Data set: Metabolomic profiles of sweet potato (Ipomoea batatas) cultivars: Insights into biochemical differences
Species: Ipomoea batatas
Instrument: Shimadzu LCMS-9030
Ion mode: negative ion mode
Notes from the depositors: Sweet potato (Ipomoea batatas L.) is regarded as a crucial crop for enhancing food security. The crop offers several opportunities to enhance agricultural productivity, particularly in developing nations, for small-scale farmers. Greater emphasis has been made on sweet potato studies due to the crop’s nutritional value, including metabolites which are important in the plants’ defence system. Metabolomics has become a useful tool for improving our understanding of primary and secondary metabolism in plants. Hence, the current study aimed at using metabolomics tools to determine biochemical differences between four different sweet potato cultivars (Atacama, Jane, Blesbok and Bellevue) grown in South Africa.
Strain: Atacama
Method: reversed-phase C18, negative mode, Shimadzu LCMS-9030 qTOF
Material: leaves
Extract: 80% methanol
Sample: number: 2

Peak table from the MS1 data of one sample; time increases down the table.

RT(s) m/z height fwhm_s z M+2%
225 605.151 3.5e3 3 1 -
225 667.153 3.1e3 5 - -
225 441.141 2.0e3 2 - -
225 787.175 1.7e3 4 - -
225 298.069 1.6e3 3 - -
225 801.190 1.5e3 6 - -
225 488.097 1.5e3 8 2 -
225 592.127 1.3e3 3 - -
225 542.136 1.2e3 4 - -
225 717.142 1.2e3 3 - -
225 461.062 1.2e3 2 - -
225 975.244 1.1e3 6 - -
225 433.599 1.1e3 5 - -
225 524.123 1.1e3 3 - -
225 611.142 1.0e3 1 - -
225 757.164 1.0e3 5 - -
225 385.164 3.2e3 3 - -
225 529.105 2.5e3 7 - -
225 433.205 2.2e3 4 - -
225 713.168 1.8e3 1 - -
225 865.187 1.8e3 8 - -
225 724.163 1.7e3 3 - -
225 721.142 1.7e3 3 1 -
225 671.186 1.6e3 4 - -
225 583.151 1.6e3 2 - -
225 889.185 1.6e3 4 - -
225 527.128 1.5e3 5 - -
225 509.089 1.3e3 6 - -
225 629.154 1.1e3 6 - -
225 896.201 1.0e3 3 - -
225 725.173 3.6e3 8 1 -
225 523.119 2.0e3 3 - -
225 927.222 1.9e3 6 1 -
225 797.185 1.8e3 2 - -
225 601.122 1.7e3 1 - -
225 383.138 1.7e3 3 - -
225 690.153 1.5e3 3 - -
225 651.156 1.4e3 6 - -
225 357.062 1.3e3 3 - -
225 269.082 1.2e3 3 - -
225 739.158 1.1e3 3 - -
225 827.153 1.1e3 2 - -
225 660.130 1.1e3 3 - -
225 915.224 1.1e3 2 - -
225 514.113 4.0e3 4 - -
225 498.120 3.0e3 3 - -
225 661.161 2.5e3 3 - -
225 817.182 1.6e3 8 - -
225 349.187 1.6e3 3 - -
225 675.137 1.5e3 3 - -
225 797.197 1.5e3 2 - -
225 697.157 1.4e3 3 - -
225 598.158 1.2e3 3 - -
225 457.135 1.2e3 4 - -
225 648.149 1.1e3 4 - -
225 669.151 1.1e3 7 - -
225 277.156 1.0e3 2 - -
225 982.254 9.7e2 2 - -
225 299.064 9.6e2 2 - -
226 547.113 3.8e3 3 1 -
226 883.196 2.6e3 6 - -
226 439.044 2.1e3 3 - -
226 755.186 1.7e3 3 - -
226 715.132 1.6e3 4 - -
226 522.110 1.5e3 4 - -
226 450.114 1.2e3 3 - -
226 853.223 1.0e3 3 - -
226 663.138 2.6e3 1 - -
226 822.205 2.1e3 3 - -
226 979.223 2.0e3 3 - -
226 741.208 1.9e3 3 1 -
226 655.137 1.5e3 5 - -
226 866.198 1.3e3 12 - -
226 785.187 1.2e3 3 - -
226 583.110 1.2e3 3 - -
226 473.110 1.0e3 3 - -
226 499.148 1.0e3 1 - -
226 511.092 9.6e2 4 - -
226 813.193 2.8e3 3 1 -
226 647.146 2.6e3 3 - -
226 799.196 2.3e3 3 1 -
226 981.251 2.0e3 6 - -
226 514.615 1.9e3 6 - -
226 455.034 1.4e3 3 - -
226 451.089 1.3e3 5 - -
226 809.209 1.1e3 3 - -
226 763.210 3.6e3 3 1 -
226 857.218 1.8e3 4 1 -
226 614.038 1.7e3 3 - -
226 708.159 1.5e3 5 - -
226 633.057 1.4e3 3 - -
226 639.155 1.4e3 7 - -
226 985.214 1.3e3 3 1 -
226 835.220 9.7e2 2 - -
227 881.182 2.2e3 4 - -
227 805.077 1.6e3 9 - -
227 819.219 3.9e3 4 - -
227 927.258 2.1e3 3 1 -
227 304.979 9.7e2 3 - -
227 823.210 1.6e3 2 - -
